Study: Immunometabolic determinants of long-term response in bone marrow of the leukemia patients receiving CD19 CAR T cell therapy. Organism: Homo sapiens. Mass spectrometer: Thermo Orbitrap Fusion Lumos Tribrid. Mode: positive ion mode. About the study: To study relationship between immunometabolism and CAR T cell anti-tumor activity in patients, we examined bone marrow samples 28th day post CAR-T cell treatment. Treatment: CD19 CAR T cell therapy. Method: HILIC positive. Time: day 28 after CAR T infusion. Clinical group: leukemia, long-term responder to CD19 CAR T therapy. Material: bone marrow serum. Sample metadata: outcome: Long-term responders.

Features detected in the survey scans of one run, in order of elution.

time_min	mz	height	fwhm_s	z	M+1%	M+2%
5.23	358.2953	4.6e5	5	1	28	-
5.23	124.0841	4.5e5	27	-	-	-
5.23	192.1747	3.8e5	19	-	-	-
5.23	271.0927	2.9e5	13	-	-	-
5.23	218.2116	1.9e5	10	-	-	-
5.23	339.2890	1.7e5	3	-	-	-
5.24	554.3925	1.0e6	8	-	-	-
5.24	126.0913	2.7e5	15	-	-	-
5.24	578.3929	1.9e5	7	-	-	-
5.24	336.1915	1.7e5	3	-	-	-
5.24	313.1548	1.8e6	8	1	22	-
5.24	731.6040	1.7e6	4	1	42	-
5.24	392.2796	1.5e6	3	1	25	-
5.24	727.5737	6.0e5	3	1	31	-
5.24	478.3150	5.6e5	3	1	37	-
5.25	715.5742	2.5e5	3	-	-	-
5.25	180.1496	1.8e5	12	-	-	-
5.26	717.5891	4.1e5	4	-	-	-
5.27	444.3319	1.5e6	3	1	35	-
5.27	78.1747	7.7e5	3	-	-	-
5.27	725.5559	5.1e5	4	-	-	-
5.27	78.1762	3.3e5	3	-	-	-
5.27	78.2863	2.7e5	3	-	-	-
5.27	224.1759	2.4e5	47	-	-	-
5.27	78.0624	1.6e5	3	-	-	-
5.28	77.9508	4.5e5	3	-	-	-
5.28	723.5406	2.5e5	5	-	-	-
5.28	77.9523	2.3e5	3	-	-	-
5.30	125.1073	1.6e6	4	-	-	-
5.30	502.2924	5.2e5	14	1	30	-
5.30	442.3165	3.5e5	4	-	-	-
5.30	95.0603	2.8e5	77	-	-	-
5.30	330.2461	2.7e5	3	-	-	-
5.30	99.0917	2.5e5	22	-	-	-
5.31	673.5274	1.5e6	3	1	44	-
5.31	120.0808	1.2e6	29	-	-	-
5.31	81.0447	1.1e6	10	-	-	-
5.31	356.2795	8.3e5	5	1	22	-
5.31	129.1022	6.7e5	26	-	-	-
5.31	82.0525	4.0e5	14	-	-	-
5.31	302.1964	3.9e5	8	-	-	-
5.31	160.0798	3.8e5	13	-	-	-
5.31	178.1227	2.6e5	28	-	-	-
5.31	73.0760	2.1e5	7	-	-	-
5.31	251.1853	2.0e5	8	-	-	-
5.31	687.5430	2.0e5	3	-	-	-
5.31	238.1915	2.0e5	7	-	-	-
5.31	315.1339	2.0e5	3	-	-	-
5.31	110.0713	2.0e5	8	-	-	-
5.31	113.1073	1.9e5	5	-	-	-
5.31	261.1599	1.7e5	6	-	-	-
5.31	140.1263	1.7e5	3	-	-	-
5.31	414.3213	1.6e5	3	-	-	-
5.31	134.0964	1.6e5	5	-	-	-
5.31	75.0603	1.6e5	3	-	-	-
5.32	508.3757	1.5e6	10	1	23	-
5.32	366.2637	9.2e5	4	1	21	-
5.32	175.0866	5.8e5	22	-	-	-
5.32	408.3237	2.9e5	4	-	-	-
5.33	647.5119	5.7e5	3	1	45	-
5.33	141.0659	5.0e5	13	-	-	-
5.33	480.3083	4.9e5	36	-	-	-
5.33	312.1304	4.7e5	5	-	-	-
5.33	455.2961	3.7e5	10	-	-	-
5.33	160.0869	1.6e5	4	-	-	-
5.34	125.1073	1.6e6	6	-	-	-
5.34	478.2927	1.0e6	10	-	-	-
5.34	140.0019	3.5e5	25	-	-	-
5.34	180.0880	3.2e5	6	-	-	-
5.34	225.1346	2.5e5	6	-	-	-
5.34	470.3141	2.2e5	6	-	-	-
5.34	136.0618	2.0e5	9	-	-	-
5.34	457.3041	2.0e5	9	-	-	-
5.34	116.1070	1.6e5	5	-	-	-
5.35	506.3600	1.1e6	3	1	27	-
5.35	312.2171	7.5e5	5	1	22	-
5.35	494.3603	5.1e5	4	-	-	-
5.35	416.3008	5.0e5	3	-	-	-
5.35	130.0651	3.2e5	9	-	-	-
5.35	182.1652	2.4e5	8	-	-	-
5.35	187.0713	2.1e5	15	-	-	-
5.35	479.2288	1.6e5	5	-	-	-
5.36	454.2928	1.4e6	16	-	-	-
5.36	340.2482	1.3e6	4	1	23	-
5.36	330.2639	4.2e5	8	-	-	-
5.36	177.1387	3.8e5	14	-	-	-
5.36	137.1073	2.8e5	7	-	-	-
5.36	412.3059	2.7e5	5	-	-	-
5.36	500.2770	2.0e5	5	-	-	-
5.36	267.2066	2.0e5	14	-	-	-
5.36	189.1135	1.9e5	6	-	-	-
5.36	236.1767	1.7e5	13	-	-	-
5.37	158.1539	1.6e6	11	-	-	-
5.37	101.1073	6.3e5	16	-	-	-
5.37	444.3797	4.5e5	6	-	-	-
5.37	207.1240	1.9e5	6	-	-	-
5.38	302.2152	6.8e5	4	1	21	-
5.38	170.1288	4.2e5	12	-	-	-
5.38	187.0979	3.0e5	10	-	-	-
5.38	127.0865	2.8e5	12	-	-	-
